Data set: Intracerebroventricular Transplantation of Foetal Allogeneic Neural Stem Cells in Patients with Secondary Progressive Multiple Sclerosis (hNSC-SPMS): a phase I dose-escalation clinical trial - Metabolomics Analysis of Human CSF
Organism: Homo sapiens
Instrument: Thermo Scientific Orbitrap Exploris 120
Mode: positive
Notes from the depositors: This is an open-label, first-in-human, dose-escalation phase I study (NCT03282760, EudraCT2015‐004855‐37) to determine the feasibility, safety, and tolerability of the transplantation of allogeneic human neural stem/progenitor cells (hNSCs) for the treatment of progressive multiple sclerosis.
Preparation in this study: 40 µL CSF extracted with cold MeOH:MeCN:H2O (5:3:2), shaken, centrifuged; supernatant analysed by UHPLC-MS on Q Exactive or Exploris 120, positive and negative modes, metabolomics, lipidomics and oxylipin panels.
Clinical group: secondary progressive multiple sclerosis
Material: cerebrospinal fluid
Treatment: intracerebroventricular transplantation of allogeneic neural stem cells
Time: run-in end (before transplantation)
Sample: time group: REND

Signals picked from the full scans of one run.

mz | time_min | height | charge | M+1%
615.3598 | 2.19 | 1.0e5 | - | -
554.2726 | 2.19 | 9.8e4 | - | -
147.0652 | 2.19 | 9.1e4 | - | -
133.0655 | 2.19 | 7.4e4 | - | -
839.4189 | 2.19 | 6.2e4 | - | -
514.3167 | 2.19 | 6.2e4 | - | -
257.0843 | 2.19 | 5.4e4 | - | -
295.1905 | 2.20 | 7.0e5 | - | -
271.1880 | 2.20 | 5.5e5 | - | -
266.1387 | 2.20 | 2.9e5 | - | -
223.0088 | 2.20 | 1.7e5 | - | -
88.0758 | 2.20 | 1.3e5 | - | -
243.5220 | 2.20 | 1.3e5 | - | -
627.8667 | 2.20 | 9.3e4 | - | -
573.1685 | 2.20 | 9.1e4 | - | -
67.0416 | 2.20 | 6.3e4 | - | -
405.3305 | 2.20 | 6.3e4 | - | -
285.2060 | 2.20 | 5.2e4 | - | -
75.0998 | 2.20 | 4.8e4 | - | -
145.9792 | 2.20 | 1.2e5 | - | -
446.1204 | 2.20 | 6.2e4 | - | -
255.1954 | 2.20 | 5.2e4 | - | -
172.1696 | 2.20 | 2.3e5 | - | -
99.0139 | 2.20 | 1.5e5 | - | -
101.0348 | 2.20 | 9.5e4 | - | -
227.2005 | 2.20 | 8.1e4 | - | -
100.1123 | 2.20 | 7.7e4 | - | -
407.8476 | 2.20 | 6.7e4 | - | -
112.5279 | 2.20 | 6.6e4 | - | -
758.5708 | 2.20 | 5.6e4 | - | -
343.2665 | 2.20 | 4.5e4 | - | -
185.1356 | 2.21 | 7.6e5 | - | -
124.0871 | 2.21 | 7.2e5 | - | -
85.0762 | 2.21 | 7.1e5 | - | -
83.0605 | 2.21 | 6.6e5 | - | -
167.1251 | 2.21 | 4.4e5 | - | -
99.0555 | 2.21 | 3.8e5 | - | -
140.0819 | 2.21 | 3.4e5 | - | -
407.7558 | 2.21 | 3.4e5 | - | -
171.1379 | 2.21 | 1.5e5 | - | -
123.0793 | 2.21 | 1.1e5 | - | -
163.0978 | 2.21 | 9.8e4 | - | -
95.0606 | 2.21 | 8.0e4 | - | -
808.0769 | 2.21 | 6.8e4 | - | -
155.9932 | 2.21 | 4.4e4 | - | -
413.2876 | 2.21 | 4.1e5 | - | -
374.0795 | 2.21 | 2.3e5 | - | -
375.0773 | 2.21 | 1.7e5 | - | -
174.1277 | 2.21 | 1.7e5 | - | -
435.0554 | 2.21 | 1.2e5 | - | -
373.2949 | 2.21 | 9.4e4 | - | -
358.0663 | 2.21 | 8.2e4 | - | -
433.2651 | 2.21 | 5.2e4 | - | -
73.0464 | 2.21 | 4.8e4 | - | -
111.5220 | 2.22 | 8.2e4 | - | -
68.9935 | 2.22 | 6.7e4 | - | -
172.9563 | 2.22 | 5.3e4 | - | -
114.0735 | 2.22 | 6.8e5 | - | -
167.0554 | 2.22 | 2.7e5 | - | -
149.0449 | 2.22 | 1.9e5 | - | -
190.0713 | 2.22 | 1.3e5 | - | -
785.0858 | 2.22 | 1.0e5 | 1 | 40
771.5766 | 2.22 | 9.2e4 | 2 | 107
201.1850 | 2.22 | 8.7e4 | - | -
189.0917 | 2.22 | 6.2e4 | - | -
179.1066 | 2.23 | 2.4e5 | - | -
420.7637 | 2.23 | 2.4e5 | - | -
137.1326 | 2.23 | 1.8e5 | - | -
796.0771 | 2.23 | 1.6e5 | 1 | 44
305.1723 | 2.23 | 1.3e5 | - | -
344.3523 | 2.23 | 5.3e4 | - | -
94.0452 | 2.23 | 4.8e4 | - | -
155.9933 | 2.23 | 4.6e4 | - | -
90.0085 | 2.23 | 9.1e4 | - | -
433.7719 | 2.23 | 5.7e4 | - | -
333.0650 | 2.24 | 6.8e4 | - | -
795.5753 | 2.24 | 2.0e5 | 1 | 80
369.2612 | 2.24 | 2.0e5 | 1 | 21
329.2688 | 2.24 | 1.6e5 | - | -
783.0690 | 2.24 | 1.3e5 | - | -
411.2719 | 2.24 | 8.5e4 | - | -
820.5838 | 2.24 | 6.9e4 | 1 | 66
785.5894 | 2.24 | 6.8e4 | - | -
435.1778 | 2.24 | 6.4e4 | - | -
810.0923 | 2.24 | 5.3e4 | - | -
434.3057 | 2.24 | 4.7e4 | - | -
503.0872 | 2.24 | 4.5e4 | - | -
212.2009 | 2.25 | 3.5e5 | - | -
451.2093 | 2.25 | 1.3e5 | - | -
807.5752 | 2.25 | 7.2e4 | - | -
796.2047 | 2.25 | 6.3e4 | - | -
857.1861 | 2.25 | 4.6e4 | 1 | 71
790.2485 | 2.25 | 1.2e5 | 1 | 67
97.0762 | 2.25 | 7.9e4 | - | -
912.1979 | 2.25 | 7.6e4 | - | -
281.1384 | 2.25 | 2.9e5 | 1 | 14
505.0871 | 2.25 | 1.6e5 | 1 | 35
797.5908 | 2.25 | 8.5e4 | - | -
99.0139 | 2.25 | 7.9e4 | - | -
913.1982 | 2.25 | 7.1e4 | 1 | 70
243.0839 | 2.25 | 5.3e4 | - | -
235.1329 | 2.26 | 2.0e5 | - | -
281.0511 | 2.26 | 3.0e5 | - | -
257.1148 | 2.26 | 2.3e5 | - | -
180.9898 | 2.26 | 1.5e5 | - | -
390.9943 | 2.26 | 1.2e5 | - | -
756.5520 | 2.26 | 1.1e5 | 1 | 50
816.5885 | 2.26 | 8.2e4 | 1 | 58
138.9954 | 2.26 | 7.7e4 | - | -
356.3524 | 2.26 | 7.4e4 | - | -
300.0783 | 2.26 | 6.4e4 | - | -
226.0601 | 2.26 | 4.7e4 | - | -
564.7992 | 2.26 | 4.6e4 | 2 | 67
832.5835 | 2.27 | 7.6e5 | 1 | 51
298.0817 | 2.27 | 7.6e5 | - | -
224.0633 | 2.27 | 6.8e5 | - | -
299.0618 | 2.27 | 6.2e5 | - | -
834.5995 | 2.27 | 3.6e5 | 1 | 55
876.5707 | 2.27 | 2.7e5 | - | -
159.9692 | 2.27 | 2.7e5 | - | -
135.0030 | 2.27 | 2.7e5 | - | -
338.0739 | 2.27 | 2.3e5 | - | -
322.0777 | 2.27 | 2.2e5 | - | -
851.5582 | 2.27 | 2.1e5 | - | -
369.0124 | 2.27 | 1.9e5 | - | -
339.0718 | 2.27 | 1.4e5 | - | -
332.1196 | 2.27 | 1.4e5 | - | -
833.6512 | 2.27 | 1.4e5 | 1 | 57
766.5725 | 2.27 | 1.4e5 | 1 | 49
315.0930 | 2.27 | 1.4e5 | - | -
753.5887 | 2.27 | 1.4e5 | 1 | 39
818.6043 | 2.27 | 1.4e5 | 1 | 60
140.0683 | 2.27 | 1.3e5 | - | -
835.6674 | 2.27 | 1.3e5 | 1 | 49
300.0609 | 2.27 | 1.1e5 | - | -
186.9809 | 2.27 | 1.1e5 | - | -
264.0902 | 2.27 | 1.1e5 | - | -
329.2298 | 2.27 | 1.1e5 | - | -
792.5882 | 2.27 | 1.0e5 | 1 | 52
807.6357 | 2.27 | 1.0e5 | - | -
918.5425 | 2.27 | 7.4e4 | - | -
301.0586 | 2.27 | 7.2e4 | - | -
858.5985 | 2.27 | 6.8e4 | - | -
181.9882 | 2.27 | 6.1e4 | - | -
139.9633 | 2.27 | 6.0e4 | - | -
814.6245 | 2.27 | 5.7e4 | - | -
790.5735 | 2.27 | 5.3e4 | - | -
200.0004 | 2.27 | 4.6e4 | - | -
878.5822 | 2.27 | 4.5e4 | - | -
844.6195 | 2.27 | 4.4e4 | - | -
842.6039 | 2.27 | 4.4e4 | - | -
236.1104 | 2.27 | 6.7e5 | - | -
367.2456 | 2.27 | 4.7e5 | 1 | 26
179.1543 | 2.27 | 2.1e5 | - | -
327.2531 | 2.27 | 1.5e5 | - | -
809.0845 | 2.27 | 1.1e5 | - | -
373.2563 | 2.27 | 7.3e4 | - | -
433.0474 | 2.28 | 1.1e5 | - | -
252.1200 | 2.28 | 9.4e4 | - | -
307.1880 | 2.28 | 7.2e4 | - | -
285.2040 | 2.28 | 6.1e4 | - | -
180.0807 | 2.28 | 5.5e4 | - | -
402.3578 | 2.28 | 4.5e4 | - | -
124.0870 | 2.28 | 2.6e5 | - | -
83.0605 | 2.28 | 2.4e5 | - | -
299.2581 | 2.28 | 2.1e5 | - | -
90.0085 | 2.28 | 7.6e4 | - | -
415.0368 | 2.28 | 6.9e4 | - | -
237.1849 | 2.28 | 6.6e4 | - | -
132.5313 | 2.28 | 5.3e4 | - | -
113.0711 | 2.29 | 3.4e5 | - | -
361.2326 | 2.29 | 1.8e5 | - | -
277.1774 | 2.29 | 1.5e5 | - | -
281.2475 | 2.29 | 1.2e5 | - | -
264.0353 | 2.29 | 4.8e5 | - | -
391.0912 | 2.29 | 4.8e5 | - | -
850.5550 | 2.29 | 4.2e5 | - | -
195.1016 | 2.29 | 2.3e5 | - | -
284.5486 | 2.29 | 1.7e5 | - | -
877.5744 | 2.29 | 1.3e5 | - | -
900.5708 | 2.29 | 7.3e4 | - | -
717.1329 | 2.29 | 6.2e4 | - | -
821.0846 | 2.29 | 4.5e4 | - | -
209.1536 | 2.29 | 5.4e5 | 1 | 12
558.1347 | 2.29 | 5.2e5 | - | -
560.1315 | 2.29 | 2.0e5 | - | -
523.0978 | 2.29 | 2.0e5 | - | -
199.1693 | 2.29 | 9.8e4 | - | -
299.0617 | 2.30 | 2.4e5 | - | -
182.0092 | 2.30 | 2.2e5 | - | -
491.0854 | 2.30 | 1.2e5 | - | -
110.5188 | 2.30 | 7.5e4 | - | -
798.0934 | 2.30 | 6.3e4 | 1 | 33
451.0927 | 2.30 | 5.2e4 | - | -
644.1902 | 2.30 | 4.5e5 | 1 | 51
225.0429 | 2.30 | 1.4e5 | - | -
300.0609 | 2.30 | 4.8e4 | - | -
718.1334 | 2.30 | 4.6e4 | 1 | 46
315.0931 | 2.31 | 4.3e5 | - | -
355.0700 | 2.31 | 2.3e5 | 1 | 23
509.0741 | 2.31 | 1.6e5 | 1 | 45
260.0182 | 2.31 | 8.8e4 | - | -
373.0807 | 2.31 | 6.1e4 | - | -
382.0714 | 2.31 | 5.3e4 | 2 | 63
503.0659 | 2.31 | 4.7e4 | - | -
291.1956 | 2.31 | 6.9e5 | - | -
113.0711 | 2.31 | 6.5e5 | - | -
83.0605 | 2.31 | 5.2e5 | - | -
276.1595 | 2.31 | 5.2e5 | - | -
124.0870 | 2.31 | 4.0e5 | - | -
595.1374 | 2.31 | 2.0e5 | 1 | 46
473.0399 | 2.31 | 1.9e5 | 1 | 32
87.0918 | 2.31 | 1.3e5 | - | -
649.1456 | 2.31 | 1.2e5 | 1 | 58
618.1018 | 2.31 | 9.8e4 | - | -
468.0843 | 2.31 | 5.4e4 | - | -
361.5580 | 2.31 | 4.6e4 | - | -
463.1309 | 2.32 | 1.5e5 | - | -
451.0579 | 2.32 | 1.4e5 | 1 | 33
927.2501 | 2.32 | 1.3e5 | 1 | 86
111.5220 | 2.32 | 8.0e4 | - | -
95.0605 | 2.32 | 7.2e4 | - | -
480.1573 | 2.32 | 7.1e4 | - | -
485.1128 | 2.32 | 2.9e5 | 1 | 31
653.1246 | 2.33 | 5.8e4 | 1 | 47
797.2021 | 2.33 | 5.0e4 | - | -
357.0493 | 2.33 | 2.5e5 | - | -
926.2493 | 2.33 | 1.6e5 | - | -
327.2142 | 2.33 | 1.5e5 | 1 | 17
358.0483 | 2.33 | 6.0e4 | - | -
407.1829 | 2.34 | 3.7e5 | - | -
251.1278 | 2.34 | 1.5e5 | - | -
795.2039 | 2.34 | 9.2e4 | - | -
124.0871 | 2.34 | 3.1e5 | - | -
83.0605 | 2.34 | 2.8e5 | - | -
449.1639 | 2.34 | 2.6e5 | - | -
931.2048 | 2.34 | 2.6e5 | 1 | 87
393.2613 | 2.34 | 9.2e4 | - | -
939.5962 | 2.34 | 6.4e4 | 1 | 32
178.0685 | 2.34 | 5.1e4 | - | -
171.0950 | 2.34 | 1.7e5 | - | -
319.2244 | 2.34 | 5.1e4 | - | -
397.2010 | 2.35 | 3.4e5 | - | -
440.2433 | 2.35 | 3.0e5 | - | -
442.2589 | 2.35 | 2.8e5 | - | -
309.2061 | 2.35 | 2.2e5 | - | -
332.3313 | 2.35 | 1.1e5 | 1 | 25
263.1278 | 2.35 | 9.4e4 | - | -
113.0711 | 2.35 | 3.3e5 | - | -
314.3418 | 2.35 | 3.0e5 | 1 | 21
99.0555 | 2.35 | 1.4e5 | - | -
197.1536 | 2.35 | 6.5e4 | - | -
387.2719 | 2.36 | 1.6e5 | - | -
209.1536 | 2.36 | 3.6e5 | - | -
145.9792 | 2.36 | 1.2e5 | - | -
579.1059 | 2.36 | 9.2e4 | 1 | 53
762.1808 | 2.36 | 8.4e4 | 1 | 60
640.1066 | 2.36 | 4.6e4 | - | -
472.9021 | 2.36 | 4.5e4 | - | -
289.1539 | 2.37 | 6.3e5 | 1 | 12
343.2455 | 2.37 | 2.8e5 | - | -
211.1094 | 2.37 | 1.2e5 | - | -
243.1356 | 2.37 | 1.2e5 | - | -
330.1805 | 2.37 | 9.8e4 | - | -
347.1958 | 2.37 | 8.9e4 | - | -
597.1167 | 2.37 | 5.5e4 | - | -
249.1849 | 2.37 | 3.7e5 | 1 | 16
299.2193 | 2.37 | 3.6e5 | - | -
80.0495 | 2.37 | 2.9e5 | - | -
745.1545 | 2.37 | 8.6e4 | 1 | 65
241.1774 | 2.38 | 3.0e5 | - | -
540.8897 | 2.38 | 4.8e4 | - | -
235.1693 | 2.38 | 4.0e5 | - | -
103.9555 | 2.38 | 3.9e5 | - | -
147.9836 | 2.38 | 3.5e5 | - | -
487.0921 | 2.38 | 3.3e5 | 1 | 35
355.2844 | 2.38 | 2.6e5 | - | -
381.2611 | 2.38 | 1.1e5 | - | -
561.1282 | 2.38 | 9.7e4 | 1 | 33
593.1580 | 2.38 | 8.2e4 | 1 | 51
577.1060 | 2.38 | 6.9e4 | - | -
335.2194 | 2.38 | 5.1e4 | - | -
357.3001 | 2.39 | 3.5e5 | 1 | 22
566.8889 | 2.39 | 8.6e4 | - | -
632.1540 | 2.39 | 7.3e4 | - | -
339.2895 | 2.39 | 6.5e4 | - | -
465.2801 | 2.39 | 1.3e5 | - | -
242.5325 | 2.39 | 4.7e4 | - | -
158.9641 | 2.40 | 7.2e5 | - | -
832.5833 | 2.40 | 6.3e5 | 1 | 42
298.0819 | 2.40 | 5.6e5 | - | -
362.9264 | 2.40 | 5.5e5 | 1 | 5
135.0029 | 2.40 | 5.2e5 | - | -
430.9139 | 2.40 | 4.3e5 | - | -
443.0312 | 2.40 | 3.5e5 | 1 | 26
190.0714 | 2.40 | 3.0e5 | - | -
834.5992 | 2.40 | 2.8e5 | 1 | 53
294.9390 | 2.40 | 2.6e5 | - | -
365.1360 | 2.40 | 2.5e5 | 1 | 25
270.9777 | 2.40 | 2.2e5 | - | -
111.0204 | 2.40 | 2.2e5 | - | -
741.1956 | 2.40 | 2.1e5 | - | -
433.0756 | 2.40 | 1.8e5 | - | -
216.9227 | 2.40 | 1.8e5 | - | -
768.5892 | 2.40 | 1.2e5 | - | -
427.0678 | 2.40 | 1.2e5 | - | -
756.5524 | 2.40 | 1.1e5 | 1 | 42
816.5885 | 2.40 | 1.0e5 | - | -
835.6676 | 2.40 | 9.7e4 | 1 | 61
792.5890 | 2.40 | 9.4e4 | - | -
818.6045 | 2.40 | 9.3e4 | 1 | 53
465.0133 | 2.40 | 9.1e4 | - | -
375.0949 | 2.40 | 8.9e4 | - | -
753.5885 | 2.40 | 8.2e4 | - | -
396.0702 | 2.40 | 7.7e4 | - | -
807.6361 | 2.40 | 7.3e4 | - | -
858.5999 | 2.40 | 6.5e4 | - | -
790.5724 | 2.40 | 5.1e4 | - | -
352.8977 | 2.40 | 4.9e4 | - | -
169.0523 | 2.40 | 4.7e4 | - | -
406.1385 | 2.40 | 4.8e5 | 1 | 22
149.0449 | 2.40 | 4.1e5 | - | -
415.0870 | 2.40 | 3.5e5 | 1 | 10
766.5726 | 2.40 | 1.4e5 | 1 | 38
555.0798 | 2.40 | 9.7e4 | - | -
168.0550 | 2.40 | 7.0e4 | - | -
300.0787 | 2.40 | 6.5e4 | - | -
393.1057 | 2.40 | 6.5e4 | - | -
150.0444 | 2.40 | 4.6e4 | - | -
87.0918 | 2.41 | 5.2e5 | - | -
355.2845 | 2.41 | 4.9e5 | 1 | 19
463.2645 | 2.41 | 2.0e5 | - | -
445.2563 | 2.41 | 1.1e5 | - | -
313.2349 | 2.41 | 7.6e4 | - | -
125.0711 | 2.41 | 7.6e4 | - | -
383.2041 | 2.41 | 4.5e5 | 1 | 24
608.8771 | 2.41 | 5.3e4 | - | -
239.0950 | 2.42 | 4.7e5 | - | -
147.9773 | 2.42 | 8.1e4 | - | -
693.1453 | 2.42 | 1.9e5 | - | -
131.9037 | 2.42 | 6.2e4 | - | -
382.0445 | 2.43 | 3.2e5 | - | -
845.1138 | 2.43 | 1.6e5 | - | -
300.0613 | 2.43 | 1.4e5 | - | -
547.0590 | 2.43 | 9.5e4 | - | -
207.0325 | 2.43 | 8.9e4 | - | -
637.1090 | 2.43 | 6.7e5 | 1 | 59
724.1440 | 2.43 | 4.5e5 | 1 | 71
359.0285 | 2.43 | 4.0e5 | - | -
308.0257 | 2.43 | 3.0e5 | - | -
298.0863 | 2.43 | 2.4e5 | - | -
281.0512 | 2.43 | 2.4e5 | - | -
845.1423 | 2.43 | 2.4e5 | - | -
373.0807 | 2.43 | 1.7e5 | - | -
779.1536 | 2.43 | 1.6e5 | - | -
73.0465 | 2.43 | 1.0e5 | - | -
728.2294 | 2.43 | 7.8e5 | 1 | 54
299.0618 | 2.43 | 7.0e5 | - | -
315.0930 | 2.43 | 5.7e5 | - | -
299.0792 | 2.43 | 4.4e5 | - | -
692.1439 | 2.43 | 3.9e5 | - | -
356.0691 | 2.43 | 3.6e5 | - | -
688.1864 | 2.43 | 3.1e5 | - | -
357.0671 | 2.43 | 2.8e5 | - | -
691.1395 | 2.43 | 2.7e5 | - | -
447.0997 | 2.43 | 2.7e5 | - | -
432.0859 | 2.43 | 1.6e5 | - | -
731.2274 | 2.43 | 1.2e5 | - | -
301.0587 | 2.43 | 1.2e5 | - | -
264.0902 | 2.43 | 9.9e4 | - | -
322.0778 | 2.44 | 3.1e5 | - | -
694.1436 | 2.44 | 1.9e5 | - | -
225.0430 | 2.44 | 1.4e5 | - | -
449.1137 | 2.44 | 1.2e5 | - | -
249.0585 | 2.44 | 1.1e5 | - | -
765.1283 | 2.44 | 9.9e4 | - | -
739.1067 | 2.44 | 3.1e5 | 1 | 64
671.1532 | 2.44 | 1.2e5 | - | -
687.1854 | 2.45 | 7.4e5 | - | -
248.0589 | 2.45 | 7.4e5 | - | -
723.1435 | 2.45 | 6.0e5 | - | -
431.0852 | 2.45 | 5.8e5 | - | -
726.1418 | 2.45 | 1.9e5 | 1 | 37
217.1046 | 2.45 | 9.6e4 | - | -
556.1556 | 2.45 | 5.8e5 | 1 | 32
843.1437 | 2.45 | 3.4e5 | 1 | 86
80.0370 | 2.45 | 3.0e5 | - | -
689.1853 | 2.45 | 1.1e5 | - | -
777.1541 | 2.46 | 6.9e5 | 1 | 56
370.0566 | 2.46 | 2.3e5 | - | -
401.2873 | 2.46 | 2.3e5 | - | -
521.1183 | 2.47 | 7.1e5 | 1 | 38
357.2613 | 2.47 | 5.6e5 | - | -
313.2350 | 2.47 | 5.4e5 | 1 | 22
141.9586 | 2.47 | 1.1e5 | - | -
390.1111 | 2.47 | 1.0e5 | - | -
110.5216 | 2.47 | 1.0e5 | - | -
355.2844 | 2.47 | 3.5e5 | 1 | 28
547.0589 | 2.47 | 2.1e5 | - | -
390.3217 | 2.47 | 2.0e5 | - | -
